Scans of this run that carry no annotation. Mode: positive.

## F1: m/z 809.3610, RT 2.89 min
s (> 20 %):
245.147, 413.239, 413.256, 545.278, 545.296, 677.336, 678.340, 809.371
m (5–20 %):
377.201, 765.360

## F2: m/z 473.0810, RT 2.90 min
s (> 20 %):
311.055, 311.135
m (5–20 %):
124.061, 150.055, 185.045, 293.138, 397.101, 413.182, 455.272, 456.210

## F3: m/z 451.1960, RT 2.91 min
s (> 20 %):
154.065, 207.117, 222.122, 229.083, 253.156, 283.057, 287.070, 295.056, 391.146, 444.291

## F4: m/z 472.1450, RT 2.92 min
s (> 20 %):
310.129, 311.050
m (5–20 %):
221.079, 236.115, 311.063, 311.128, 338.221
w (≤ 5 %):
143.036, 173.091, 269.060

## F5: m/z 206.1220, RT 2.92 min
s (> 20 %):
121.089, 134.097, 148.110
m (5–20 %):
106.066, 109.056, 120.081, 124.075, 132.082, 148.041, 148.118

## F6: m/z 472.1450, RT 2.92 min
s (> 20 %):
310.131, 311.057
m (5–20 %):
171.115, 216.106, 221.079, 311.045, 311.133
w (≤ 5 %):
188.072, 299.092, 332.153

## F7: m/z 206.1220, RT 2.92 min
s (> 20 %):
121.088, 134.096, 148.115
m (5–20 %):
106.064, 120.082, 132.045, 132.083, 149.116, 149.126, 164.074

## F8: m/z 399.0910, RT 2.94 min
s (> 20 %):
158.095, 162.051, 184.080, 212.072, 238.122, 268.070, 295.123, 297.099, 355.125, 355.141

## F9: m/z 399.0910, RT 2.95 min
s (> 20 %):
114.100, 184.076, 315.015, 322.167, 355.128, 356.133
m (5–20 %):
104.111, 206.063, 287.102, 292.155

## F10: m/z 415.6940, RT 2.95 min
s (> 20 %):
112.043, 115.088, 155.046, 172.076, 215.138, 253.165, 287.138, 288.194, 361.186, 401.283

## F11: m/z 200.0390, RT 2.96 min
s (> 20 %):
128.054, 154.065, 155.058, 155.075
m (5–20 %):
127.054, 128.046, 130.066, 145.077, 171.052
w (≤ 5 %):
133.061

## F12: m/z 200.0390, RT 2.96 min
s (> 20 %):
128.049, 154.065, 155.058, 155.071, 171.058
m (5–20 %):
79.060, 127.056, 129.072, 171.065, 173.072

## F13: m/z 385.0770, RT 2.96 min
s (> 20 %):
124.012, 142.002, 175.112, 291.108, 313.126, 339.142, 340.225, 341.120, 353.112, 367.126

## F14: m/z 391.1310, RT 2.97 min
s (> 20 %):
244.109, 245.107
m (5–20 %):
109.040, 120.044, 129.103, 132.044, 174.058, 245.117, 273.091, 326.071

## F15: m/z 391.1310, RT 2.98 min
s (> 20 %):
244.104, 244.118
m (5–20 %):
132.046, 147.067, 155.107, 172.156, 222.119, 328.148, 331.126, 370.134

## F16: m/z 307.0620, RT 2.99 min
s (> 20 %):
130.066, 157.078, 158.060, 175.087
m (5–20 %):
132.047, 146.062, 159.058
w (≤ 5 %):
149.031, 159.071, 173.076

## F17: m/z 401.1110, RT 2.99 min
s (> 20 %):
110.073, 148.043, 187.151, 196.143, 198.162, 212.075, 340.103, 341.101, 384.248, 385.287

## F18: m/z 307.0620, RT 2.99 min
s (> 20 %):
130.066, 157.076, 158.058, 158.066, 175.087
m (5–20 %):
132.043, 132.053, 157.087, 159.067, 201.064

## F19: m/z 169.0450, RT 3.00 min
s (> 20 %):
115.054
m (5–20 %):
140.050, 142.066
w (≤ 5 %):
116.053, 116.060, 140.055, 141.057, 152.050, 167.064

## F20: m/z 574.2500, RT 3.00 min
s (> 20 %):
217.086, 245.114
m (5–20 %):
147.077, 243.134, 246.119, 257.081, 274.114, 407.219, 514.175, 531.219

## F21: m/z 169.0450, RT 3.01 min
s (> 20 %):
115.054
m (5–20 %):
116.052, 140.051, 141.066, 142.069
w (≤ 5 %):
89.040, 101.041, 128.066, 129.063, 167.067

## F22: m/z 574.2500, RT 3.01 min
s (> 20 %):
245.112, 245.127, 274.107, 407.239, 544.249
m (5–20 %):
130.050, 147.073, 271.110, 496.238, 526.039

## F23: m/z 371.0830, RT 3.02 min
s (> 20 %):
114.094, 146.074, 147.044, 149.027, 210.148
m (5–20 %):
161.086, 172.077, 227.190, 284.029, 327.184

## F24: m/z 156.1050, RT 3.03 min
s (> 20 %):
128.063, 130.064, 130.072, 141.060, 154.067
m (5–20 %):
116.053, 127.061, 128.071, 129.067, 129.082

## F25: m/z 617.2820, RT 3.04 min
s (> 20 %):
130.115, 496.261, 502.293, 529.272, 558.246, 565.274, 571.093, 573.763, 574.754, 599.204

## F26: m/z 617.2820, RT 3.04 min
s (> 20 %):
229.154, 258.099, 264.082, 298.108, 369.263, 427.199, 431.157, 488.196, 574.286, 600.130

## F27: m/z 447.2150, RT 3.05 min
s (> 20 %):
104.113, 111.076, 113.032, 130.070, 217.085, 223.096, 225.126, 253.060, 259.072, 357.182

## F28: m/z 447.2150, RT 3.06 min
s (> 20 %):
84.088, 173.124, 235.096, 259.073, 259.087, 283.071, 299.060, 388.152, 389.019, 430.229

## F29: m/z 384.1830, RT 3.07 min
s (> 20 %):
338.211, 339.217
m (5–20 %):
110.073, 213.171, 220.143, 320.193, 339.207, 340.229, 366.199, 367.137

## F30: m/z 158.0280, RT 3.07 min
s (> 20 %):
103.052, 103.060, 130.065
m (5–20 %):
91.064, 105.068, 115.055, 129.056, 131.074, 143.073, 144.075

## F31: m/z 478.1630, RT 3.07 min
s (> 20 %):
156.095, 259.110, 283.110, 376.145, 478.166
m (5–20 %):
130.061, 265.107, 390.063, 417.103, 418.997

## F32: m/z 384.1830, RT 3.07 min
s (> 20 %):
338.210
m (5–20 %):
110.074, 156.079, 216.064, 251.183, 293.188, 320.201, 339.209, 367.199
w (≤ 5 %):
131.084

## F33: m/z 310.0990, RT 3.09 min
s (> 20 %):
203.071, 221.082, 235.083
m (5–20 %):
96.046, 130.066, 146.030, 165.055, 179.078, 204.069, 250.116

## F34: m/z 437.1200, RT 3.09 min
s (> 20 %):
257.082, 275.093
m (5–20 %):
86.097, 130.053, 225.089, 248.122, 258.094, 264.120, 297.143, 326.186

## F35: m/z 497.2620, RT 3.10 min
s (> 20 %):
70.066, 145.101, 184.074, 197.138, 257.175, 270.182, 270.191, 336.164, 366.150, 448.769

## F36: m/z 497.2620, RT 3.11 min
s (> 20 %):
270.186, 270.699, 448.763, 449.271
m (5–20 %):
116.073, 184.073, 382.146, 398.121, 439.753, 475.270

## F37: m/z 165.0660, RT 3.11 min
s (> 20 %):
121.077, 136.105, 137.113
m (5–20 %):
91.049, 103.060, 106.069, 119.097, 139.057, 150.094, 163.008

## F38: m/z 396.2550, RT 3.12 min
s (> 20 %):
99.070, 100.116, 126.062, 225.068, 317.263, 322.185, 350.110, 379.257, 379.288, 380.266

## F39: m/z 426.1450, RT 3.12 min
s (> 20 %):
150.076, 150.085, 174.077
m (5–20 %):
114.058, 130.166, 194.158, 218.097, 224.099, 224.128, 306.086

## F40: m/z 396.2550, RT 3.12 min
s (> 20 %):
100.110, 124.040, 126.054, 225.066, 235.047, 350.122, 379.260
m (5–20 %):
123.049, 227.086, 378.291

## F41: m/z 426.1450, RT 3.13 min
s (> 20 %):
114.054, 150.078, 224.132
m (5–20 %):
128.076, 130.156, 130.168, 157.065, 246.082, 408.250, 409.256

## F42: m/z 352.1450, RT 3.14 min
s (> 20 %):
126.056, 204.066, 252.089, 270.102
m (5–20 %):
175.077, 177.029, 204.140, 205.073, 235.084, 334.164

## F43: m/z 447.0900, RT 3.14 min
s (> 20 %):
254.056, 259.069, 260.084
m (5–20 %):
229.082, 241.060, 245.124, 260.174, 283.079, 328.105, 430.153

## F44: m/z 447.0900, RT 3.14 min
s (> 20 %):
254.056, 254.069, 259.069, 259.082
m (5–20 %):
159.049, 241.060, 255.062, 299.090, 387.177, 430.221

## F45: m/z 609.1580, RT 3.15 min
s (> 20 %):
269.081, 431.135, 432.133
m (5–20 %):
194.031, 556.080, 609.151
w (≤ 5 %):
187.078, 323.063, 323.075, 596.651

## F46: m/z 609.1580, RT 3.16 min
s (> 20 %):
269.082, 431.134
m (5–20 %):
159.089, 270.085, 318.175, 323.075, 323.086, 432.128, 432.149, 593.086

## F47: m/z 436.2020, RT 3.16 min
s (> 20 %):
104.114, 120.081, 124.077, 184.080, 245.094, 280.169, 292.164, 419.076, 419.204, 436.205

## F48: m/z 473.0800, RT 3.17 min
s (> 20 %):
311.055
m (5–20 %):
139.085, 293.047, 312.064, 376.146, 386.108, 455.152
w (≤ 5 %):
123.067, 143.127, 265.118

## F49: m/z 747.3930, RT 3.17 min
s (> 20 %):
591.314, 747.401
m (5–20 %):
397.208, 494.254, 494.271, 592.312
w (≤ 5 %):
448.271, 541.213, 592.331, 729.371

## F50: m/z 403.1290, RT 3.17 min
s (> 20 %):
70.070, 72.084, 86.103, 123.034, 175.078, 230.120, 283.055, 302.129, 305.085, 327.033

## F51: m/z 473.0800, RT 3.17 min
s (> 20 %):
311.052
m (5–20 %):
298.151
w (≤ 5 %):
104.110, 127.045, 185.045, 215.118, 265.053, 267.135, 370.155, 455.093

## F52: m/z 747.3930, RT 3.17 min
s (> 20 %):
397.211, 494.267, 591.311, 591.333, 592.320
m (5–20 %):
448.252, 494.246, 495.274, 553.137, 632.266

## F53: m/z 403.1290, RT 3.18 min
s (> 20 %):
82.068, 108.053, 175.096, 175.119, 219.088, 227.151, 236.170, 239.102, 333.089, 342.081

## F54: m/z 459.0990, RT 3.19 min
s (> 20 %):
112.042, 148.064, 182.052, 184.080, 185.166, 208.035, 213.161, 261.153, 297.056, 297.078

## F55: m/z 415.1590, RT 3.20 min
s (> 20 %):
84.079, 84.085, 127.123, 151.040, 189.051, 204.066
m (5–20 %):
84.091, 189.064, 324.131, 356.169

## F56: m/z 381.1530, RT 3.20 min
s (> 20 %):
110.070, 217.063, 269.165, 306.224
m (5–20 %):
166.055, 176.147, 181.065, 253.040, 299.035, 336.205

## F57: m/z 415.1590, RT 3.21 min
s (> 20 %):
84.081, 127.121, 151.037, 165.107, 189.052, 398.182
m (5–20 %):
127.126, 308.134, 324.135, 356.050

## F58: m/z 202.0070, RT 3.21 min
s (> 20 %):
128.051, 128.065, 129.056, 129.070, 130.029, 130.064, 132.049, 156.040, 156.050, 156.076

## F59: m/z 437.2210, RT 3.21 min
s (> 20 %):
85.034, 104.064, 133.054, 157.145, 206.099, 281.152, 290.093, 420.079, 420.239, 437.221

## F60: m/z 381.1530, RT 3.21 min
s (> 20 %):
199.063, 217.060, 217.069, 233.102, 238.113, 249.201, 263.142, 264.143, 294.169, 363.140

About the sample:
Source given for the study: cover crops
Preparation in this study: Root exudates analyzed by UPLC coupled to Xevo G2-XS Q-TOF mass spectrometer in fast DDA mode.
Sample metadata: material: root exudate
Study: CoverCrop RootExudates LCMS/MS DDA
